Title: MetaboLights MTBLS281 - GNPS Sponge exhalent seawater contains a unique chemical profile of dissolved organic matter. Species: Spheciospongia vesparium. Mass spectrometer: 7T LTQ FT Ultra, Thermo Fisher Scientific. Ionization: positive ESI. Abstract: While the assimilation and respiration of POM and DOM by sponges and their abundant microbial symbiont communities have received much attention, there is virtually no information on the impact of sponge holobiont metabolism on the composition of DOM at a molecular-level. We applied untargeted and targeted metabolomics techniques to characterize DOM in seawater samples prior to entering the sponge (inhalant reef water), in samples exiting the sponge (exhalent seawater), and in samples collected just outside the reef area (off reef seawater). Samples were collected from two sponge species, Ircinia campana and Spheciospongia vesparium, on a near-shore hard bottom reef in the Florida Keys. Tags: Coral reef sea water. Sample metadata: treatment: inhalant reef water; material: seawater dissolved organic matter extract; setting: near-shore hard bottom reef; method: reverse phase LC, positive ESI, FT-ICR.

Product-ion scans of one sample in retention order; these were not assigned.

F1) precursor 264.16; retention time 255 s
intense [above 40% of base peak]: 246.082
moderate [10-40%]: 264.159 246.936 220.024 218.044
faint [below 10%]: 236.187 234.067 232.163 228.133 221.205 219.136 206.035 205.197 204.106 202.077 190.064 188.061 160.106

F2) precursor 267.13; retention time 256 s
intense [above 40% of base peak]: 249.001
moderate [10-40%]: 250.013 223.094 221.077
faint [below 10%]: 239.106 237.045 235.006 231.036 225.221 222.142 209.179 207.047 204.960 203.034 195.050 193.209 155.013

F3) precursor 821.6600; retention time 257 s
intense [above 40% of base peak]: 803.987 803.075 777.030
moderate [10-40%]: 800.460 785.684 785.174 771.442 767.246 759.065 746.562 734.206 732.278 661.099 656.397 652.825 569.658 433.697 332.310

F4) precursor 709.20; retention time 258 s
intense [above 40% of base peak]: 691.138
moderate [10-40%]: 690.200 672.713 665.150 649.280
faint [below 10%]: 699.951 691.970 687.647 678.089 673.246 668.798 656.080 627.264 619.340 611.260 567.081 494.990 395.251

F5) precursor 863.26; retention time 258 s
intense [above 40% of base peak]: 845.117 835.755 826.900
moderate [10-40%]: 844.521 843.639 842.602 836.801 828.237 818.346 801.353 733.247 731.265 702.364 632.380 568.983 567.416 481.066 379.169

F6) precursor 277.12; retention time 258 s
intense [above 40% of base peak]: 259.097
moderate [10-40%]: 260.018 233.095 231.022
faint [below 10%]: 258.032 248.932 248.307 247.107 245.078 241.089 235.147 234.182 232.073 218.027 216.984 215.102 203.107 188.091

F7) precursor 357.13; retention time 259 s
intense [above 40% of base peak]: 339.008
moderate [10-40%]: 340.105 338.171 321.091 311.173
faint [below 10%]: 347.968 325.163 322.045 320.184 313.941 313.112 312.236 303.173 297.033 296.089 295.075 275.122 251.951

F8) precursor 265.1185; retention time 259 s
intense [above 40% of base peak]: 247.011
moderate [10-40%]: 265.119 248.118 221.137 219.108
faint [below 10%]: 256.216 237.132 235.111 233.024 229.200 223.076 209.135 205.992 205.167 203.155

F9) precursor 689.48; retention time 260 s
intense [above 40% of base peak]: 671.831 671.026
moderate [10-40%]: 672.413 645.206 579.253
faint [below 10%]: 680.108 655.276 654.383 652.944 650.443 646.188 636.126 635.015 627.163 608.048 584.269 544.228 501.311

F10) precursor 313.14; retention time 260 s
intense [above 40% of base peak]: 295.057
moderate [10-40%]: 296.106 277.086 269.054 267.066 253.147
faint [below 10%]: 285.215 281.200 271.115 268.049 254.126 252.161 251.186 249.192 241.107 225.110 221.148

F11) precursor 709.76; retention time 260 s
intense [above 40% of base peak]: 692.166 691.057
moderate [10-40%]: 673.098 665.089 629.250
faint [below 10%]: 693.014 677.434 669.856 666.366 664.138 663.082 661.228 649.291 643.658 635.280 556.686 369.381 327.082

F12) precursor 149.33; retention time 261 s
intense [above 40% of base peak]: 132.036 130.989 127.013 120.927
moderate [10-40%]: 132.993 122.039 108.054 107.017 104.902 93.025
faint [below 10%]: 139.958 134.080 114.945 103.900 92.055 87.088 85.896 82.954

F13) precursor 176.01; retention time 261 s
intense [above 40% of base peak]: 157.997
moderate [10-40%]: 158.977 154.950 148.004 143.963 140.055 135.074 129.970
faint [below 10%]: 166.932 161.111 148.847 147.071 134.084 133.034 130.995 126.876 116.012 93.869

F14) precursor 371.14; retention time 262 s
intense [above 40% of base peak]: 353.110
moderate [10-40%]: 354.029 352.226 335.021 327.117 325.061
faint [below 10%]: 340.228 339.165 334.014 326.078 312.234 311.200 310.224 309.113 308.116 306.958 295.060 281.175

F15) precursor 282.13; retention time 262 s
intense [above 40% of base peak]: 264.066 236.175
moderate [10-40%]: 265.002 238.131 224.118 222.162
faint [below 10%]: 263.151 254.037 246.060 240.195 237.095 220.117 218.079 208.198 194.084 191.086 177.990 149.026

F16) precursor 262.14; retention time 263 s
intense [above 40% of base peak]: 244.106
moderate [10-40%]: 247.129 244.976 220.043 218.089 217.117 216.011 202.044 136.916
faint [below 10%]: 234.124 230.094 229.193 226.063 206.056 201.140 200.074 190.216 174.137

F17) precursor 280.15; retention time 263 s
intense [above 40% of base peak]: 262.090
moderate [10-40%]: 263.108 236.105 234.082 222.000 219.999
faint [below 10%]: 252.186 248.143 244.150 238.130 221.079 218.071 216.005 208.126 206.132 180.031 176.036 137.907

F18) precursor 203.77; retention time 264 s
intense [above 40% of base peak]: 186.030 184.982
moderate [10-40%]: 176.003 175.047 168.070 162.109 160.016 159.124 157.982 157.134 125.888
faint [below 10%]: 187.181 173.060 161.150 149.087 148.052 145.954 143.903

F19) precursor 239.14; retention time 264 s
intense [above 40% of base peak]: 221.018
moderate [10-40%]: 222.169 193.080
faint [below 10%]: 220.111 211.129 207.189 202.962 196.951 195.065 194.106 192.079 183.153 181.177 179.168 177.158 165.116 163.143 114.037

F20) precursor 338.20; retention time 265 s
intense [above 40% of base peak]: 320.083
moderate [10-40%]: 321.094 302.052 294.113 292.087
faint [below 10%]: 310.213 308.322 303.188 293.069 280.125 279.194 278.107 277.158 276.144 274.210 238.263

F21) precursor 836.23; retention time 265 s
intense [above 40% of base peak]: 817.758
moderate [10-40%]: 818.323 803.933 800.790 792.380 783.822 772.309 756.242 741.407 728.177 694.237 691.497 674.239 636.734 632.607 607.140 602.551
faint [below 10%]: 719.760

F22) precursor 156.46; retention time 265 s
intense [above 40% of base peak]: 137.998 113.927
moderate [10-40%]: 139.047 128.043 124.042 112.963 110.043
faint [below 10%]: 129.110 126.077 114.865 111.998 111.117 99.983 98.043 97.051 95.888 94.970 86.014

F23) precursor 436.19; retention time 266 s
intense [above 40% of base peak]: 419.012 418.159
moderate [10-40%]: 401.010 400.209 392.131 390.062 222.113
faint [below 10%]: 427.148 417.204 408.168 406.664 391.212 375.120 374.126 372.196 365.111 364.283 354.060

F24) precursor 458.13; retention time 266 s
intense [above 40% of base peak]: 441.022 440.155 439.140
moderate [10-40%]: 422.915 422.018 414.175
faint [below 10%]: 448.761 429.834 428.186 420.971 413.127 412.251 411.176 404.287 397.011 395.961 395.243 299.208

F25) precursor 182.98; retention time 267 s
intense [above 40% of base peak]: 164.993 141.879
moderate [10-40%]: 166.100 154.956 122.983
faint [below 10%]: 164.048 154.012 148.140 146.965 141.045 139.972 137.958 136.985 127.126 125.074 124.165 122.119 104.939

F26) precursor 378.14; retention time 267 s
intense [above 40% of base peak]: 361.122 360.088
moderate [10-40%]: 359.180 343.018 342.070 334.191 333.192 332.139
faint [below 10%]: 350.135 335.237 331.235 324.156 316.269 315.111 314.130 297.149 290.114 289.181

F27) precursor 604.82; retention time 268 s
intense [above 40% of base peak]: 587.101 586.056
moderate [10-40%]: 588.043 569.035 568.107 561.092 560.072 550.999
faint [below 10%]: 570.050 559.100 558.164 551.905 549.992 543.188 525.234 514.090 471.931 379.317

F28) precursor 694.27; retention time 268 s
intense [above 40% of base peak]: 676.037
moderate [10-40%]: 677.367 676.778 658.978 658.097 653.189 650.247
faint [below 10%]: 675.531 647.153 641.016 633.228 632.221 607.385 604.250 583.112 530.721 396.107 369.988

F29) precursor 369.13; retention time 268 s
intense [above 40% of base peak]: 351.034
moderate [10-40%]: 352.035 350.184 333.047 323.105
faint [below 10%]: 341.110 339.081 337.165 332.362 325.153 324.099 315.113 310.049 309.143 308.036 307.141 305.004 251.129

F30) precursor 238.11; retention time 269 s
intense [above 40% of base peak]: 220.110
moderate [10-40%]: 192.072
faint [below 10%]: 220.946 210.168 196.098 194.078 178.027 138.931

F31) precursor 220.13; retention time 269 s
intense [above 40% of base peak]: 202.065 174.075
moderate [10-40%]: 202.962 192.126 178.094 176.075 123.998
faint [below 10%]: 204.914 191.120 179.041 177.075 175.080 160.014 151.026 147.999 136.084 134.085 108.073

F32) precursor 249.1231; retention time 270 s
intense [above 40% of base peak]: 231.060
faint [below 10%]: 232.139 230.144 220.950 213.156 207.118 205.024 204.124 202.991 193.117 189.138 187.138

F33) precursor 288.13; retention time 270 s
intense [above 40% of base peak]: 270.101
moderate [10-40%]: 271.063 269.202 260.166 252.057 244.114 243.071 242.087 228.177
faint [below 10%]: 253.032 245.092 230.209 226.201 225.095 217.048 216.038 214.015 202.994

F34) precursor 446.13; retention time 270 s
intense [above 40% of base peak]: 429.034 428.116
moderate [10-40%]: 427.169 410.962 410.181 402.236
faint [below 10%]: 430.267 418.180 403.187 401.201 400.165 392.978 385.191 382.998 382.116 366.088 364.239 358.313

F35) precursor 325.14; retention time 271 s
intense [above 40% of base peak]: 307.091 268.102
moderate [10-40%]: 308.042 289.161 279.027 269.159
faint [below 10%]: 306.168 293.035 290.137 281.068 280.109 277.099 271.162 265.040 264.142 262.999 236.003 212.124

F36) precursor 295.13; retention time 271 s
intense [above 40% of base peak]: 277.106
moderate [10-40%]: 277.965 276.103 250.965 248.999 233.163
faint [below 10%]: 267.084 265.230 259.082 250.117 248.167 236.082 235.018 234.130 231.076 221.161 209.140 208.014

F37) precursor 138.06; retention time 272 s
intense [above 40% of base peak]: 121.090 119.843 110.921 109.928 95.969
moderate [10-40%]: 96.888
faint [below 10%]: 123.046 122.030 108.951 105.911 94.919 83.881 81.904 71.961 68.012

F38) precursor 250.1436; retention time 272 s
intense [above 40% of base peak]: 232.094
moderate [10-40%]: 232.997
faint [below 10%]: 214.201 208.027 206.078 205.102 204.108 191.966 191.102 189.990 187.990 176.156

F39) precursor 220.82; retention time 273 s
intense [above 40% of base peak]: 203.056 202.023
moderate [10-40%]: 204.065 193.088 192.198 177.038 176.124 175.041 174.125 124.088
faint [below 10%]: 205.116 178.989 178.070 163.975 162.019 161.066 160.068 148.148

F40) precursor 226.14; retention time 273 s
intense [above 40% of base peak]: 208.045
moderate [10-40%]: 189.998 180.120 164.067
faint [below 10%]: 216.949 209.190 198.118 194.091 191.131 184.176 182.163 181.154 166.125 138.087 136.050 125.127 121.049 84.031

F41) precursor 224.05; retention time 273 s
intense [above 40% of base peak]: 206.060 205.009
moderate [10-40%]: 209.045 206.996 180.085 177.987 176.992 164.125
faint [below 10%]: 195.135 182.986 181.988 181.140 179.097 168.052 166.007 165.035 163.143 150.018

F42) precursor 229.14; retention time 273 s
intense [above 40% of base peak]: 211.010 115.888
moderate [10-40%]: 212.036 183.100 147.027
faint [below 10%]: 219.923 201.060 194.086 193.025 187.158 185.172 183.992 169.962 169.019 158.962 151.063 140.913 128.919

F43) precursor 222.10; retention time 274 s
intense [above 40% of base peak]: 204.038
moderate [10-40%]: 207.127 205.048 203.010 194.085 179.988 178.125 176.098 147.945
faint [below 10%]: 186.914 179.151 177.094 175.090 163.967 163.086 162.008 130.095 87.965

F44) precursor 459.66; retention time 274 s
intense [above 40% of base peak]: 442.129 441.030
moderate [10-40%]: 443.108 424.776 424.005 422.947 416.193 415.250 413.997
faint [below 10%]: 432.320 431.135 413.034 407.114 405.134 398.109 397.280 396.088 394.996

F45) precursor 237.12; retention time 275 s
intense [above 40% of base peak]: 237.119 219.101
moderate [10-40%]: 220.044 191.069
faint [below 10%]: 209.091 207.004 201.026 195.079 193.042 192.195 181.164 177.990 177.010 175.035 164.836 152.942 124.028

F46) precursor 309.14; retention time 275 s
intense [above 40% of base peak]: 291.125
moderate [10-40%]: 292.046 290.141 265.154 263.171
faint [below 10%]: 281.122 279.156 277.199 274.048 273.121 266.260 264.126 262.210 248.948 248.052 247.205 231.154 196.066

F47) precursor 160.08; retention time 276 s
intense [above 40% of base peak]: 142.083
moderate [10-40%]: 142.968 113.878
faint [below 10%]: 131.917 131.106 129.913 118.014 116.011 112.007 101.987 99.983 97.909 88.048 87.020 76.067

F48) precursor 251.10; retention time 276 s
intense [above 40% of base peak]: 232.991
moderate [10-40%]: 232.084 171.138
faint [below 10%]: 234.024 223.110 221.886 219.020 215.125 208.053 207.091 206.007 205.058 204.097 192.054 191.020 189.966 177.991 85.935

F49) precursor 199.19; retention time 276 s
intense [above 40% of base peak]: 181.051
moderate [10-40%]: 182.025 167.021 163.179 158.006 139.031 111.954
faint [below 10%]: 171.072 164.109 155.051 153.962 152.915 122.130 111.138 107.133 97.968 96.905 85.926

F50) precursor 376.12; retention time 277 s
intense [above 40% of base peak]: 358.973 358.048
moderate [10-40%]: 357.123 341.113 332.112 331.131 330.048
faint [below 10%]: 345.360 340.174 339.180 333.119 329.108 316.168 315.141 314.067 313.140 303.177 272.200

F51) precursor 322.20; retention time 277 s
intense [above 40% of base peak]: 304.061
moderate [10-40%]: 305.021 294.201 278.224 276.128 208.052 192.191
faint [below 10%]: 292.194 286.922 286.191 280.186 277.200 260.215 258.165 205.999 191.095 123.021 122.054

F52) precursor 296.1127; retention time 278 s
intense [above 40% of base peak]: 278.061 250.048 232.027
moderate [10-40%]: 279.030 277.037 252.022 236.191
faint [below 10%]: 268.141 261.028 260.173 259.194 254.235 253.236 251.125 249.126 234.014 233.168 222.049

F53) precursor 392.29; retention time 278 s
intense [above 40% of base peak]: 375.073 374.088
moderate [10-40%]: 356.922 355.994 348.208 346.292 330.157
faint [below 10%]: 392.294 382.857 363.053 362.152 349.103 347.121 338.937 332.909 328.265 318.251 303.135

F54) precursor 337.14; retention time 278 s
intense [above 40% of base peak]: 319.123
moderate [10-40%]: 320.097 318.276 301.118 292.999 291.073
faint [below 10%]: 309.090 307.125 301.999 295.129 292.178 278.157 277.058 276.183 275.115 273.303

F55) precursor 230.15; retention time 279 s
intense [above 40% of base peak]: 125.924
moderate [10-40%]: 212.019 97.956
faint [below 10%]: 213.082 202.031 197.995 194.082 187.996 186.015 184.003 170.065 156.110

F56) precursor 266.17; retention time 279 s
intense [above 40% of base peak]: 248.089
moderate [10-40%]: 248.914 220.122 198.063 181.096 180.075
faint [below 10%]: 238.183 236.162 230.113 222.158 221.099 207.121 206.129 204.082 192.091 166.194 152.028 150.152

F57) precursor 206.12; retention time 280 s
intense [above 40% of base peak]: 188.087
moderate [10-40%]: 178.072 176.907 163.981 160.037 149.935
faint [below 10%]: 190.946 189.097 179.196 165.072 162.909 162.149 147.037 146.087 145.013 135.946 134.041 121.895

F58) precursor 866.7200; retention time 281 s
intense [above 40% of base peak]: 849.005 847.863 831.144
moderate [10-40%]: 848.401 836.477 830.127 822.279 741.830 741.075 736.305 719.859 689.203 685.162 520.358 493.053 470.856 394.245 376.194

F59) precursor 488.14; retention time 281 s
intense [above 40% of base peak]: 471.024 470.127
moderate [10-40%]: 469.026 452.950 452.196 444.068
faint [below 10%]: 460.155 451.678 451.062 445.093 443.204 442.031 435.056 434.095 428.186 426.145 425.116 408.071

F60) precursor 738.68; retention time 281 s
intense [above 40% of base peak]: 721.107 720.047
moderate [10-40%]: 729.236 702.905 701.878 694.246 692.805 676.099 658.213 622.063 595.841
faint [below 10%]: 719.307 695.076 663.228 624.816 547.401 513.127 448.335

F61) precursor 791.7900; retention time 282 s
intense [above 40% of base peak]: 774.057 773.063
moderate [10-40%]: 756.214 754.981 746.970 738.061 730.271 728.246 720.409 710.985 688.246 657.326 632.842 592.031 459.300 452.214 420.328 320.386

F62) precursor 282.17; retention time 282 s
intense [above 40% of base peak]: 264.092
moderate [10-40%]: 265.063 246.113 238.209 236.042 222.041
faint [below 10%]: 263.167 254.012 252.094 250.094 237.130 224.044 223.194 220.166 218.097 208.116 194.087 178.183

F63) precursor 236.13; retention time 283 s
intense [above 40% of base peak]: 218.081
moderate [10-40%]: 219.066 192.045 190.158
faint [below 10%]: 227.040 213.268 208.084 206.094 194.085 191.000 180.110 178.044 177.070 176.053 175.205 174.121 164.085 161.934

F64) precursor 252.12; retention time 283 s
intense [above 40% of base peak]: 234.108
moderate [10-40%]: 235.050 233.134
faint [below 10%]: 224.120 216.054 210.073 208.137 206.974 206.088 192.178 190.152 180.098 164.078

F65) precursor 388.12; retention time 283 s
intense [above 40% of base peak]: 370.145
moderate [10-40%]: 370.989 352.172 344.242 342.068
faint [below 10%]: 358.210 356.199 353.051 343.087 328.320 327.192 326.091 325.083 323.985 316.060 314.060 308.152 299.097

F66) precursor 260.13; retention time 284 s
intense [above 40% of base peak]: 242.031
moderate [10-40%]: 243.150 241.129 223.985 216.249 214.087 198.092 196.140 186.057
faint [below 10%]: 251.166 232.139 218.229 215.105 200.198 172.131 170.078 168.022 156.105

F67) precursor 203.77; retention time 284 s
intense [above 40% of base peak]: 185.990 184.957
moderate [10-40%]: 188.063 186.969 176.037 175.119 174.182 168.131 162.056 160.971 159.983 125.966
faint [below 10%]: 159.188 158.082 154.088 143.028 131.955 124.099

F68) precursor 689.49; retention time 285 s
intense [above 40% of base peak]: 672.185 671.135
moderate [10-40%]: 672.849 654.988 654.180 653.339 648.615 645.137 635.319 627.304
faint [below 10%]: 647.378 646.234 643.066 625.237 620.737 457.032 350.747 328.841

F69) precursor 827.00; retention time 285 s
intense [above 40% of base peak]: 808.814 790.779 783.165
moderate [10-40%]: 817.132 810.258 808.123 804.298 796.131 772.660 764.233 758.998 739.300 721.019 628.847 588.335 572.808 463.169 375.116

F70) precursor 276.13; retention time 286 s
intense [above 40% of base peak]: 258.139 232.092
moderate [10-40%]: 259.032 248.160 239.943 230.174 217.180 216.064
faint [below 10%]: 246.265 245.022 240.999 234.149 233.233 231.038 214.179 212.122 203.060 202.032

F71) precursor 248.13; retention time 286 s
intense [above 40% of base peak]: 230.103
moderate [10-40%]: 231.049 204.038 201.977
faint [below 10%]: 239.019 220.185 215.188 213.030 212.136 205.997 205.049 203.086 189.133 188.117 186.086 178.124 162.090 148.083

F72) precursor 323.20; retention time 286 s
intense [above 40% of base peak]: 305.112
moderate [10-40%]: 306.092 287.080 279.072 277.162 193.110 192.083
faint [below 10%]: 295.170 293.133 281.161 278.108 263.037 261.103 233.168 137.039 123.961 123.010 121.941

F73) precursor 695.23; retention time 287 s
intense [above 40% of base peak]: 677.178
moderate [10-40%]: 651.145
faint [below 10%]: 677.882 662.862 660.020 659.087 642.218 634.353 633.806 633.201 628.946 623.337 615.151 597.409 575.491 509.434 507.991 376.217

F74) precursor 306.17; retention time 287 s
intense [above 40% of base peak]: 289.052 288.062 274.088
moderate [10-40%]: 262.118 260.109 246.128
faint [below 10%]: 287.209 278.139 276.096 271.120 270.072 261.057 256.160 247.191 245.052 244.032 220.111 95.920
